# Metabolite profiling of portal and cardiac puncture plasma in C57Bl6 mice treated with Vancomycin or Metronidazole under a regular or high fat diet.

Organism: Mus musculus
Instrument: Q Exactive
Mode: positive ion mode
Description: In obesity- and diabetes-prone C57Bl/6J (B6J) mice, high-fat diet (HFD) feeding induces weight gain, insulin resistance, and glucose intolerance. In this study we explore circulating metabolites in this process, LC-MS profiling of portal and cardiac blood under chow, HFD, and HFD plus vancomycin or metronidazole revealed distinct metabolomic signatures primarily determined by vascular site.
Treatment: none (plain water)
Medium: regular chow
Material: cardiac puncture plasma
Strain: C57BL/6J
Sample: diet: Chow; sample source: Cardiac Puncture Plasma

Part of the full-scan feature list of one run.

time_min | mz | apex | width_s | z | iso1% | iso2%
2.40 | 286.210 | 2.4e5 | 19 | - | - | -
2.40 | 240.158 | 2.0e5 | 12 | - | - | -
2.43 | 223.987 | 3.3e5 | 118 | - | - | -
2.43 | 202.143 | 3.1e5 | 14 | - | - | -
2.43 | 288.215 | 5.5e5 | 5 | - | - | -
2.44 | 397.380 | 2.1e5 | 7 | 1 | 36 | -
2.44 | 86.096 | 4.8e5 | 17 | - | - | -
2.44 | 287.185 | 1.6e5 | 8 | - | - | -
2.46 | 426.318 | 1.9e5 | 7 | 1 | 26 | -
2.49 | 269.184 | 2.7e5 | 23 | - | - | -
2.49 | 274.199 | 5.5e5 | 7 | 1 | 18 | -
2.50 | 216.194 | 1.5e6 | 6 | 1 | 13 | -
2.51 | 158.117 | 2.6e5 | 12 | - | - | -
2.52 | 132.101 | 2.0e6 | 17 | 1 | 7 | -
2.52 | 170.117 | 1.4e6 | 10 | 1 | 10 | -
2.52 | 258.058 | 1.2e6 | 7 | 1 | 12 | 4
2.52 | 165.057 | 8.2e5 | 12 | - | - | -
2.52 | 188.127 | 7.0e5 | 10 | - | - | -
2.52 | 338.047 | 5.3e5 | 58 | - | - | -
2.52 | 332.252 | 4.3e5 | 17 | - | - | -
2.52 | 250.986 | 3.4e5 | 58 | - | - | -
2.52 | 346.165 | 2.0e5 | 36 | - | - | -
2.53 | 180.064 | 1.8e6 | 11 | 1 | 10 | -
2.53 | 105.033 | 4.0e5 | 10 | - | - | -
2.53 | 251.183 | 3.1e5 | 13 | - | - | -
2.53 | 114.029 | 3.0e5 | 13 | - | - | -
2.53 | 157.035 | 1.7e5 | 13 | - | - | -
2.55 | 463.853 | 2.4e5 | 11 | - | - | -
2.55 | 146.059 | 1.8e5 | 8 | - | - | -
2.55 | 141.040 | 1.8e5 | 28 | - | - | -
2.55 | 184.045 | 1.7e5 | 28 | - | - | -
2.55 | 461.855 | 2.4e5 | 12 | - | - | -
2.56 | 151.005 | 8.6e5 | 22 | - | - | -
2.56 | 295.046 | 2.6e5 | 21 | - | - | -
2.58 | 171.075 | 1.0e6 | 16 | - | - | -
2.58 | 206.080 | 6.7e5 | 11 | - | - | -
2.58 | 177.090 | 6.7e5 | 9 | - | - | -
2.58 | 128.106 | 2.5e5 | 21 | - | - | -
2.58 | 131.048 | 8.2e5 | 11 | 1 | 10 | -
2.58 | 131.533 | 2.1e5 | 1 | - | - | -
2.59 | 223.025 | 7.0e5 | 22 | - | - | -
2.59 | 156.101 | 9.1e5 | 18 | - | - | -
2.61 | 349.235 | 1.8e5 | 10 | - | - | -
2.61 | 247.053 | 6.8e5 | 9 | - | - | -
2.62 | 193.142 | 6.6e5 | 14 | - | - | -
2.62 | 177.042 | 1.7e5 | 56 | - | - | -
2.66 | 208.096 | 3.1e5 | 13 | - | - | -
2.68 | 228.158 | 1.9e5 | 13 | - | - | -
2.69 | 195.083 | 1.7e5 | 13 | - | - | -
2.71 | 194.080 | 1.7e6 | 13 | - | - | -
2.73 | 222.086 | 1.9e5 | 14 | - | - | -
2.74 | 305.133 | 1.9e5 | 15 | - | - | -
2.74 | 204.076 | 1.7e5 | 16 | - | - | -
2.75 | 273.096 | 8.2e5 | 16 | - | - | -
2.75 | 174.111 | 7.3e5 | 14 | - | - | -
2.75 | 260.076 | 6.5e5 | 15 | - | - | -
2.75 | 135.101 | 3.2e5 | 132 | - | - | -
2.75 | 277.102 | 1.8e5 | 16 | - | - | -
2.76 | 174.050 | 1.3e6 | 3 | - | - | -
2.77 | 262.091 | 2.7e5 | 16 | - | - | -
2.77 | 186.065 | 2.4e5 | 15 | - | - | -
2.77 | 234.086 | 2.6e6 | 17 | 1 | 11 | -
2.78 | 259.187 | 3.3e5 | 11 | - | - | -
2.78 | 268.046 | 2.4e5 | 17 | - | - | -
2.78 | 390.246 | 1.7e5 | 20 | 1 | 26 | -
2.79 | 74.060 | 3.8e5 | 10 | - | - | -
2.80 | 233.090 | 4.7e5 | 13 | 1 | 10 | -
2.80 | 263.104 | 2.1e5 | 15 | - | - | -
2.80 | 186.111 | 2.3e5 | 13 | - | - | -
2.82 | 243.096 | 2.8e5 | 20 | - | - | -
2.82 | 165.111 | 1.9e5 | 17 | - | - | -
2.83 | 248.109 | 3.1e5 | 14 | - | - | -
2.83 | 700.565 | 1.8e5 | 16 | - | - | -
2.85 | 174.050 | 2.0e6 | 7 | - | - | -
2.85 | 166.052 | 2.0e5 | 14 | - | - | -
2.85 | 217.055 | 2.5e6 | 18 | - | - | -
2.85 | 247.106 | 2.0e6 | 14 | - | - | -
2.86 | 237.168 | 2.3e5 | 20 | - | - | -
2.86 | 294.138 | 4.4e5 | 18 | 1 | 11 | -
2.88 | 174.050 | 1.9e6 | 1 | 1 | 6 | -
2.89 | 218.059 | 1.7e5 | 17 | - | - | -
2.89 | 249.081 | 3.4e5 | 17 | - | - | -
2.90 | 172.096 | 3.3e5 | 13 | 1 | 11 | -
2.90 | 158.080 | 2.6e5 | 13 | - | - | -
2.90 | 174.050 | 1.9e6 | 2 | - | - | -
2.90 | 267.095 | 1.8e5 | 18 | - | - | -
2.93 | 181.052 | 1.1e6 | 19 | - | - | -
2.93 | 285.045 | 1.9e5 | 56 | - | - | -
2.93 | 137.070 | 2.0e5 | 11 | - | - | -
2.94 | 174.050 | 1.8e6 | 5 | - | - | -
2.94 | 114.037 | 6.5e5 | 7 | - | - | -
2.94 | 337.173 | 2.3e5 | 19 | - | - | -
2.95 | 336.050 | 2.9e5 | 58 | - | - | -
2.95 | 106.064 | 2.2e5 | 11 | - | - | -
2.97 | 81.033 | 1.6e5 | 21 | - | - | -
2.98 | 446.051 | 3.5e5 | 58 | - | - | -
2.98 | 499.054 | 2.2e5 | 58 | - | - | -
2.99 | 117.054 | 3.0e5 | 22 | - | - | -
3.00 | 340.045 | 4.4e5 | 57 | - | - | -
3.00 | 709.066 | 2.5e5 | 58 | - | - | -
